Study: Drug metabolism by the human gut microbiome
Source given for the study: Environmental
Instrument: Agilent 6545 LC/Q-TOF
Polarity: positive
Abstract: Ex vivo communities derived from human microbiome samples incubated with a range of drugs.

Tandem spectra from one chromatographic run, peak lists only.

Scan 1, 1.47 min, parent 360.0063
[110.9326,0.022],[178.9575,0.024],[197.9833,1.000],[198.0107,0.039],[198.9847,0.054],[199.9815,0.277],[206.9535,0.036],[208.9527,0.020],[224.9630,0.024],[225.9784,0.041],[225.9895,0.046],[227.9789,0.029],[245.9866,0.028].

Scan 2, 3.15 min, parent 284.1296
[125.0709,0.020],[130.0651,1.000],[131.0685,0.121],[132.0802,0.036],[159.0914,0.030],[170.0602,0.103],[171.0636,0.020].
